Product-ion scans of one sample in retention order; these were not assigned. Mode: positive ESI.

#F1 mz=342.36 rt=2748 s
mass: 282.3227 314.3342 324.3192
Abund: 999 120 140

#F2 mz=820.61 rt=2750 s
mass: 199.1865 227.1986 255.2235 283.2443 284.3148 482.3261 487.3511 515.3646 547.5092 621.4510 635.6153 679.6824 741.0520 757.6264 762.8552 790.9559 802.6902 803.6470
Abund: 58 872 999 148 20 18 23 38 52 17 49 22 19 26 20 24 139 448

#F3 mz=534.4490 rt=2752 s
mass: 199.2131 227.2521 278.3162 334.2024 423.3146 434.5005 447.4948 474.4711 476.4574 477.2163 478.4229 479.2568 488.4413 498.6050 499.4570 506.6715 516.5076 517.4001
Abund: 46 48 44 34 55 36 80 46 96 35 102 174 58 81 58 40 999 320

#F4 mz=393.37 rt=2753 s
mass: 95.0849 97.1005 109.1006 111.1163 113.0591 123.1163 137.0957 137.1320 151.1475 165.1267 165.1630 179.1425 179.1787 183.1374 207.1735 375.3609 376.2576 393.3734
Abund: 709 373 935 396 273 967 203 999 518 268 344 231 295 502 211 336 264 387

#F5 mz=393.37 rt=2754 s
mass: 137.1223 165.1693 207.1609 225.1683 239.1851 249.1851 253.2047 267.2181 281.2281 291.2515 295.2312 309.2567 323.2895 337.4168 347.3828 357.3593 375.3574 376.2545
Abund: 61 80 64 83 110 78 100 111 119 65 142 189 98 79 81 135 999 190

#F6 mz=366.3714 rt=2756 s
mass: 95.0849 97.1006 109.1007 111.1163 114.0908 121.1006 123.1164 128.1066 135.1164 142.1221 149.1320 156.1378 163.1478 170.1535 198.1845 331.3347 349.3453 366.3742
Abund: 53 103 50 68 48 37 42 51 59 41 54 33 39 35 34 170 170 999

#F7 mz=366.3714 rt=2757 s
mass: 97.1086 111.1090 135.0501 149.1798 156.1469 212.2094 226.2433 254.2647 268.2545 282.2891 296.3196 310.3511 311.2529 324.3793 331.3602 348.4083 349.3646 350.0475
Abund: 27 36 19 26 23 61 65 73 82 77 66 90 22 37 453 68 999 37

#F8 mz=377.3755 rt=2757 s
mass: 95.0848 97.0641 97.1006 107.0852 109.1006 111.1162 121.1005 123.1164 124.0751 125.0955 137.1319 149.1320 151.1478 163.1475 167.1423 191.1788 359.3675 377.3796
Abund: 113 94 119 72 223 143 94 226 67 103 90 131 73 55 141 115 93 999

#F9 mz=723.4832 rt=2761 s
mass: 121.1010 123.1160 124.9992 146.9812 184.0727 185.0771 266.2816 280.2597 340.3206 500.4796 518.4899 540.4728 664.4636
Abund: 11 10 11 275 274 26 12 11 10 87 26 999 78

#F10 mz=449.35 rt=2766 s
mass: 99.1273 100.1334 141.1335 142.1489 149.0847 150.0967 151.1870 165.1632 289.2038 290.1894 291.1858 307.1878 308.2053 309.2206 347.3437 391.4429 413.4634 431.4549
Abund: 322 148 926 709 83 56 108 66 394 879 999 147 349 431 39 295 123 916

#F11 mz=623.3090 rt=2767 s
mass: 249.2615 267.2377 321.9889 357.0399 371.0123 511.2912 563.7148 565.2927 567.3132 568.4024 587.5991 588.7379 604.5267 605.6528 606.3360 615.0239
Abund: 45 607 409 38 30 95 15 21 957 12 17 16 85 334 999 30

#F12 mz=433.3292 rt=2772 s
mass: 99.1243 109.0452 127.1028 137.1667 141.1343 149.0217 205.1930 275.1278 289.0955 293.1765 307.1843 321.1844 335.3896 375.3704 377.3642 414.3712 415.4077 416.4078
Abund: 161 31 503 28 641 402 30 999 877 203 192 34 39 82 50 43 406 46

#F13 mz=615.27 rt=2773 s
mass: 239.2272 240.2165 241.2007 333.2198 339.9915 341.0907 341.9856 356.1519 502.5021 503.5204 557.6225 559.3302 580.0792 596.7118 597.6719 598.2794 598.8920 607.0920
Abund: 307 87 68 14 67 53 116 17 23 27 25 98 14 107 316 999 30 20

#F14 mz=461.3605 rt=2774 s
mass: 85.1094 99.0917 121.0420 141.0831 149.1303 155.0840 167.0644 191.0328 209.0688 219.2126 289.1255 303.0947 307.1586 321.2232 403.3666 405.3139 443.4057 444.4055
Abund: 341 326 129 522 140 324 137 229 256 37 401 332 999 783 35 96 450 60

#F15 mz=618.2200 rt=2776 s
mass: 279.3509 308.3299 341.4018 362.3373 505.6025 506.4625 559.5938 560.5913 561.4852 562.5168 572.3979 573.5320 581.4905 582.4634 583.4976 599.6306 600.5752 601.4327
Abund: 72 134 99 73 85 111 82 136 158 130 121 124 126 103 110 962 999 224

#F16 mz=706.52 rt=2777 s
mass: 124.9993 184.0727 185.0762 186.0770
Abund: 21 999 246 106

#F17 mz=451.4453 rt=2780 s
mass: 99.0990 109.1221 111.1352 123.1095 125.0939 137.0991 140.1193 151.1519 155.1672 165.1701 179.1924 193.2153 291.3096 309.3651 395.3353 415.4789 433.4705 434.4918
Abund: 113 74 63 115 77 59 101 148 79 77 48 111 46 58 58 150 999 47

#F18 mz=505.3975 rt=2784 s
mass: 205.2319 237.0707 291.2912 296.3439 377.4144 379.3368 407.4467 435.4239 445.4769 446.3088 448.5454 459.6525 475.5204 486.4089 487.5109 488.4811 489.1134 497.0169
Abund: 33 33 36 48 47 82 32 37 43 59 50 36 33 64 999 99 36 53

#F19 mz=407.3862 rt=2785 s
mass: 95.0850 97.1006 109.1007 111.1163 113.0592 123.0801 123.1164 127.0750 137.0958 137.1321 141.0906 151.1113 151.1477 155.1062 165.1632 179.1425 389.3768 407.3873
Abund: 398 251 714 236 999 318 765 305 362 631 265 244 559 395 308 238 240 507

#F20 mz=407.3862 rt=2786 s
mass: 151.1817 183.2236 193.1882 197.1641 211.1809 225.2202 239.2109 253.2527 267.2632 281.2913 295.2722 309.3037 323.3366 333.3607 337.3329 351.3539 361.4388 389.4175
Abund: 110 107 97 136 154 205 217 224 269 279 225 202 309 102 169 159 212 999

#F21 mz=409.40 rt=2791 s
mass: 95.0912 97.0943 111.1458 123.1174 125.0837 137.0997 139.1656 149.1051 151.1663 163.1491 165.1417 181.1567 325.3019 333.4126 353.4118 373.3951 391.3924 392.3675
Abund: 57 52 52 117 66 102 41 74 49 40 42 41 50 72 42 250 999 70

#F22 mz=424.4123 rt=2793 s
mass: 123.0798 154.1897 270.3004 312.3860 326.3681 364.3160 365.4397 366.4440 368.3642 369.2843 379.4566 382.4306 388.4747 389.3292 392.3957 396.4585 406.4266 407.4094
Abund: 39 52 102 55 150 98 62 40 117 227 59 57 90 80 72 171 999 963

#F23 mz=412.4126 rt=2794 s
mass: 95.0851 97.1006 109.1009 111.1166 121.1017 123.1166 146.0809 298.3109 301.1401 326.3402 338.3766 352.3900 356.3517 366.3705 382.4028 393.4274 394.4032 412.4133
Abund: 142 192 224 96 79 187 90 81 224 303 430 134 112 115 143 122 999 993

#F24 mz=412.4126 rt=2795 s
mass: 123.1021 146.1552 167.1675 193.2341 233.2922 255.3158 319.3980 326.3921 352.4250 354.3919 356.4307 359.4196 370.4348 376.4159 377.4052 393.6673 395.4189 396.1966
Abund: 115 16 143 14 21 19 18 33 26 17 31 110 29 27 999 50 474 14

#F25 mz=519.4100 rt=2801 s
mass: 123.1115 137.1426 149.1609 151.1093 191.1690 193.2383 265.1752 363.2082 377.4531 395.4165 407.2956 459.4736 463.2958 473.4576 477.4777 483.4847 501.4720 502.3864
Abund: 54 28 24 65 28 41 43 29 35 29 34 25 346 58 23 102 999 49

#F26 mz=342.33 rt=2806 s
mass: 282.3146
Abund: 999

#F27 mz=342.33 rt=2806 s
mass: 282.3436 283.0114 324.4890
Abund: 999 31 16

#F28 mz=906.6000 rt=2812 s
mass: 283.0761 429.1468 625.5793 627.6318 647.5557 665.5746 721.8638 739.7521 746.6240 797.1452 808.6433 819.7014 871.7238 872.7239 874.3051 877.1858 888.7532 889.8761
Abund: 360 53 155 24 999 57 25 25 59 42 25 37 43 31 43 94 203 101

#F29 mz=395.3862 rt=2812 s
mass: 95.0848 97.0280 97.0643 97.1006 107.0850 109.1007 111.0797 111.1164 121.1007 123.1164 125.0956 135.1163 137.1319 143.1059 149.1318 151.1475 163.1477 339.0779
Abund: 628 119 126 515 292 999 121 365 397 751 298 244 315 147 384 206 137 278

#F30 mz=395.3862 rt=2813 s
mass: 95.0773 111.0486 123.1024 125.0913 143.0790 149.1578 151.1406 165.2009 167.1591 191.1543 283.2094 339.2807 359.3806 363.4109 367.3559 377.3663 378.3349 395.3919
Abund: 59 40 110 96 65 72 53 47 127 91 63 102 290 37 41 999 98 214

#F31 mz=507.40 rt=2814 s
mass: 165.0871 223.1604 329.3716 351.2939 395.3432 409.3687 419.3682 447.3849 448.4506 449.5036 451.2793 461.4229 462.3627 471.4318 477.4670 479.4854 489.4516 490.4530
Abund: 17 16 25 21 20 16 17 34 22 22 152 114 153 107 19 17 999 49

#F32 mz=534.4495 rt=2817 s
mass: 278.3316 282.2507 328.3530 422.3340 423.3031 447.4591 460.5561 471.6535 478.4982 479.3331 489.3930 499.5557 502.5155 506.6022 516.4985 517.4830 518.4874 519.2994
Abund: 30 27 147 41 36 60 52 25 65 127 29 38 40 43 999 201 50 33

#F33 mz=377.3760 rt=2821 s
mass: 95.0848 97.0641 97.1005 107.0849 109.1007 111.1163 121.1007 123.1164 125.0956 135.1167 137.1321 149.1319 151.1475 167.1424 177.1633 191.1789 359.3663 377.3784
Abund: 107 83 122 70 229 115 98 251 108 52 101 127 57 160 54 128 91 999

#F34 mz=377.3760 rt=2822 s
mass: 95.1283 97.1080 109.1338 111.1134 121.1196 123.0961 125.1251 137.1449 139.1687 151.1707 163.1829 167.1423 177.1308 191.1875 205.2265 233.2060 319.3586 359.3831
Abund: 74 110 119 75 61 207 114 74 45 71 52 381 88 309 67 79 86 999

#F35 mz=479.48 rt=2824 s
mass: 109.0764 111.1110 123.1085 125.1286 137.1268 139.1460 140.1231 151.1424 153.1488 165.1731 193.1943 233.2305 423.2893 433.4857 435.4957 443.5114 461.5584 462.4403
Abund: 355 263 335 292 257 162 298 469 137 210 398 121 177 148 115 400 999 579

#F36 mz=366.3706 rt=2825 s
mass: 95.0850 97.1007 109.1007 111.1164 114.0909 121.1008 123.1165 125.1319 128.1066 135.1165 142.1223 149.1321 156.1379 163.1476 198.1845 331.3349 349.3456 366.3745
Abund: 67 107 57 76 63 41 48 38 57 69 46 74 40 48 38 201 218 999

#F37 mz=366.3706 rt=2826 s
mass: 97.1035 111.1001 135.1368 149.1953 156.1275 170.1470 198.2361 212.1896 226.1906 240.2537 254.3013 268.2739 282.2871 296.3022 310.3428 331.3562 348.4146 349.3696
Abund: 20 30 20 34 24 32 42 59 48 78 62 72 72 65 61 413 69 999

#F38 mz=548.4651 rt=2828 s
mass: 151.0768 205.0490 210.2486 211.2576 225.1437 227.2106 293.2916 300.2682 457.4883 473.2826 488.5834 490.4901 492.3997 493.3963 502.4674 512.5065 530.5123 531.4568
Abund: 47 72 95 87 61 36 34 57 225 121 60 46 40 459 72 96 999 485

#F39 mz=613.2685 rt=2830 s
mass: 239.2086 340.0403 594.2386 595.7180 596.3525
Abund: 413 241 42 310 999

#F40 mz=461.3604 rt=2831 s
mass: 83.1022 99.0935 113.1427 121.0331 141.0768 149.0297 155.1092 167.0723 191.1619 209.1599 289.0683 301.1950 303.0716 307.1691 321.1905 405.2820 442.3851 443.5125
Abund: 148 532 46 32 999 102 528 69 38 40 907 21 774 693 612 39 18 64

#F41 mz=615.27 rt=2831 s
mass: 239.2897 340.1328 341.1252 342.0807 501.5980 502.5735 503.6098 559.5120 578.6220 596.7496 598.1492 598.9743
Abund: 223 79 21 105 13 13 19 29 12 85 999 14

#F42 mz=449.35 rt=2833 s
mass: 85.0942 86.1034 99.0918 100.0813 123.1262 141.1320 142.1344 149.0274 150.0180 151.1038 289.1266 290.1548 291.1545 307.1868 308.1835 309.1929 391.4025 431.4427
Abund: 334 155 277 154 83 956 715 131 72 103 363 999 893 88 270 335 229 873

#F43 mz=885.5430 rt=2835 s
mass: 123.0399 140.9538 145.0494 175.1472 184.0725 189.1624 203.1790 269.2256 283.0179 287.2357 295.2617 309.2798 339.2875 343.2618 569.4891 603.5307 625.5157 722.5615
Abund: 44 44 50 52 106 58 61 185 398 151 68 59 388 170 86 111 999 64

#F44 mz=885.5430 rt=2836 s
mass: 269.2502 283.0013 295.2382 309.3336 339.2405 343.2032 581.3630 603.4105 625.5464 867.6136
Abund: 26 19 16 15 63 46 16 16 999 52

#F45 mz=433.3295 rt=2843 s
mass: 85.0925 99.0791 123.0921 127.1038 141.0987 149.0868 151.1349 205.2379 275.0433 289.1061 293.1863 307.2794 321.3521 373.3456 375.3592 377.3226 415.3942 416.2762
Abund: 406 213 56 675 844 328 46 47 983 999 344 224 63 51 117 82 673 78

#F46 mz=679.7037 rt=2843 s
mass: 124.9995 140.1429 184.0728 185.0765 186.0769 340.3561 423.3204 567.3250
Abund: 17 16 901 164 37 999 36 11

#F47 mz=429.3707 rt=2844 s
mass: 149.0956 163.1113 165.0906 175.1114 177.0906 191.1062 201.1268 205.1218 219.1374 233.1532 247.1691 352.3929 353.3959 356.3875 401.3402 410.4341 411.3613 429.3711
Abund: 64 165 962 65 81 83 151 147 108 61 43 260 73 115 62 48 45 999

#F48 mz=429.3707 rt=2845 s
mass: 149.1584 163.1102 165.0758 175.1353 177.1875 191.2182 201.1421 205.1176 219.1437 233.1236 341.0182 352.4120 353.4358 359.3316 373.2793 401.3513 410.4730 411.3968
Abund: 66 208 999 66 50 69 154 224 117 59 45 113 72 55 93 239 95 389

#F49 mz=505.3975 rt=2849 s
mass: 209.2634 267.0937 321.2365 335.2913 349.4299 377.4502 379.4177 407.4826 417.4084 424.4266 445.4508 447.5190 449.3288 459.4771 469.7189 487.5092 488.5392 497.0904
Abund: 31 35 31 35 40 43 39 33 32 33 38 159 89 51 100 999 147 51

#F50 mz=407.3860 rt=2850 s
mass: 95.0849 97.1005 109.1007 113.0591 123.0799 123.1163 127.0749 137.0956 137.1320 141.0905 151.1111 151.1475 155.1061 165.1268 165.1631 179.1423 389.3764 407.3860
Abund: 430 264 737 999 285 716 296 375 675 249 287 614 371 234 280 276 253 388

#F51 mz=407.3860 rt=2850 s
mass: 137.1329 169.1376 183.1635 197.1498 211.1850 225.2106 239.1899 253.2784 267.2540 281.2521 295.2977 309.3193 323.3137 333.3417 337.3309 351.3502 361.4246 389.3810
Abund: 115 106 117 166 166 223 232 236 308 308 236 252 333 108 181 150 224 999

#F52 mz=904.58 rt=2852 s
mass: 227.1777 228.2847 495.2466 551.3159 625.6710 643.6649 644.7245 647.8054 776.3705 793.6721 813.7006 846.5911 851.9191 868.6782 869.7393 870.9111 886.7167 887.7239
Abund: 308 179 245 823 166 237 207 168 186 204 169 219 178 167 300 161 999 691

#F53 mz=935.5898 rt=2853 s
mass: 281.2924 283.1220 307.3593 309.2558 653.9098 675.6198 676.5099 693.7382 746.6968 839.2461 848.6512 874.1944 884.1299 905.4238 906.2616 918.1372 918.8546 926.7126
Abund: 233 386 283 966 143 999 251 172 271 143 248 138 158 371 878 305 246 189

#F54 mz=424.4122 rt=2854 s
mass: 113.1320 155.1964 284.3511 298.3036 312.3016 326.3860 336.4015 348.3298 351.3716 364.3946 369.1741 378.4661 379.4176 380.4693 396.3567 406.4408 407.4298 409.1425
Abund: 33 25 37 29 47 39 27 25 27 59 358 40 56 34 157 941 999 34

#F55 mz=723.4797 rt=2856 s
mass: 103.0388 124.9992 129.1253 146.9810 184.0726 185.0761 186.0766 243.7282 255.2296 283.2586 309.2778 540.4729 541.4762 620.6559 632.3971 647.4180 664.4638 698.3202
Abund: 27 26 23 120 999 218 116 26 44 26 148 845 57 26 23 37 224 24

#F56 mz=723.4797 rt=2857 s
mass: 184.0679 185.1473 309.3525 359.3619 362.4013 364.3460 365.4118 538.5800 540.6058 647.6498 649.5301 663.6095 664.5605 665.6097 667.6710 678.8328 705.7039 706.7119
Abund: 131 30 37 26 46 31 32 74 65 35 23 32 999 61 25 25 185 178

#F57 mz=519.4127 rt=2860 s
mass: 165.1861 191.1522 207.1180 277.2528 309.2851 351.3593 391.4695 395.4455 407.3654 419.3457 443.6559 462.5239 463.3107 473.4225 475.4814 477.4997 501.5052 502.4884
Abund: 21 17 18 18 23 16 24 22 28 23 22 28 434 55 26 20 999 60

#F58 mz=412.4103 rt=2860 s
mass: 123.0704 146.1225 167.1263 191.2452 268.2509 301.1655 326.3986 338.3621 352.2722 356.3957 359.3665 366.3614 377.3213 378.0246 384.4462 393.4199 394.4266 395.3633
Abund: 117 93 161 36 28 35 32 208 46 34 104 72 999 28 30 65 890 700

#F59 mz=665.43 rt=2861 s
mass: 553.3706 591.4324 609.4070 647.5073 648.4963
Abund: 25 104 373 999 16

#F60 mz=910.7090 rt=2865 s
mass: 95.0488 95.0846 133.0857 184.0727 227.1992 255.2310 265.0078 283.0177 283.2622 284.0217 311.2929 341.3055 342.3095 350.6713 624.7580 628.5375 650.5176 652.3574
Abund: 28 33 167 51 101 438 57 999 647 138 471 41 33 28 28 104 179 28

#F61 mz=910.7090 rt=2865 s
mass: 255.2285 283.0686 284.1736 311.2815 312.2154 627.9598 628.6783 629.6946 649.5840 650.6717 651.6584 849.1404 858.7222 880.5612 881.1830 893.4647 894.1164 902.1122
Abund: 248 746 137 303 59 46 104 78 144 999 618 48 53 200 59 238 127 102

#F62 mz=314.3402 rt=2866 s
mass: 283.2656 296.3651 297.2904
Abund: 136 999 78

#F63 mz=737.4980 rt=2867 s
mass: 184.0299 199.1107 227.1788 228.2305 255.2164 256.2113 387.2705 475.3928 551.6728 552.5374 596.6063 625.6465 639.5510 661.4916 679.6260 718.9022 719.6605 720.7163
Abund: 79 32 857 170 999 243 18 25 17 178 135 29 18 26 28 32 98 43

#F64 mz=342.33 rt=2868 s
mass: 282.3145
Abund: 999

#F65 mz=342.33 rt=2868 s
mass: 282.3210 283.1078
Abund: 999 16

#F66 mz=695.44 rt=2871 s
mass: 184.0728 185.0763 186.0772 363.1708 388.2894 459.2652 474.2874 495.2641 509.2432 527.2534 535.2946 536.3033 565.3026 583.3161 591.3579 639.3781 647.4188 695.4412
Abund: 999 310 258 44 70 49 49 41 96 743 168 53 41 971 265 592 211 223

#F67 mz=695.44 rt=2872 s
mass: 184.0632 355.4383 509.3353 565.4266 583.3455 591.4166 621.4195 639.3983 640.1235 647.4819 650.4630 661.4235 677.5231 678.5535
Abund: 19 12 10 41 115 22 66 721 14 999 10 28 92 14

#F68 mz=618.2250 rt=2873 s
mass: 265.2256 279.2645 341.3867 348.2590 506.5331 543.6927 558.6053 559.6360 560.5492 561.7239 562.4940 581.7521 582.6359 583.4557 599.5718 600.5689 601.4704 609.2875
Abund: 53 100 81 50 149 53 110 201 133 141 108 91 170 76 999 913 223 59

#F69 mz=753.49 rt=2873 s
mass: 134.1758 146.9812 184.0728 188.9791 273.2602 274.2479 284.9648 295.2930 392.2646 397.4465 548.4711 570.4557 605.3289 694.4466 736.9532
Abund: 60 399 999 55 59 69 55 57 66 65 139 434 56 279 72

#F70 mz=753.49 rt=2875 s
mass: 184.0347 361.3418 364.4305 379.2833 390.2295 569.6348 570.4976 612.6669 674.6065 682.6958 693.5655 694.5519 695.4550 697.5789 706.6732 734.7482 735.7173 736.4580
Abund: 145 37 48 50 35 185 181 105 39 81 955 999 87 37 63 65 140 167

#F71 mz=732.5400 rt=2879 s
mass: 184.0471 185.0406 186.0363 227.1676 255.1791 591.5212 660.8797 714.6268 715.5184
Abund: 999 290 109 70 97 12 11 30 129

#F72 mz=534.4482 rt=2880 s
mass: 227.2426 309.3555 310.2662 385.3353 404.3225 423.3326 458.5197 476.5774 477.5207 478.4893 479.2925 488.5471 498.5876 504.5193 515.5934 516.5540 517.4508 526.1542
Abund: 82 73 39 33 37 93 35 95 40 93 832 75 142 39 56 999 354 70

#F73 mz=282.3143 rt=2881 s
mass: 58.9349 95.1145 109.1504 114.1179 143.1722 151.1992 184.2076 207.2523 208.2453 212.2042 219.1866 222.2254 223.2578 247.1883 254.2578 264.2692 265.2812 273.8970
Abund: 12 13 42 15 15 35 64 90 105 17 13 28 17 430 29 209 999 16

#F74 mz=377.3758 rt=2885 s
mass: 95.0849 97.0642 97.1005 107.0851 109.1007 111.1164 121.1007 123.1164 125.0957 135.1166 137.1321 139.1113 149.1320 151.1477 167.1425 191.1789 359.3664 377.3790
Abund: 188 88 195 111 344 159 182 432 195 80 196 77 182 84 206 158 104 999

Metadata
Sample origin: Homo sapiens
Instrument: LTQ Orbitrap Velos
Material: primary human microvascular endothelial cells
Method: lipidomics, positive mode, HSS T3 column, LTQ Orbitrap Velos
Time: 12 h
Treatment: mock infection
Extract: MPLEx chloroform phase (lipids)
Study: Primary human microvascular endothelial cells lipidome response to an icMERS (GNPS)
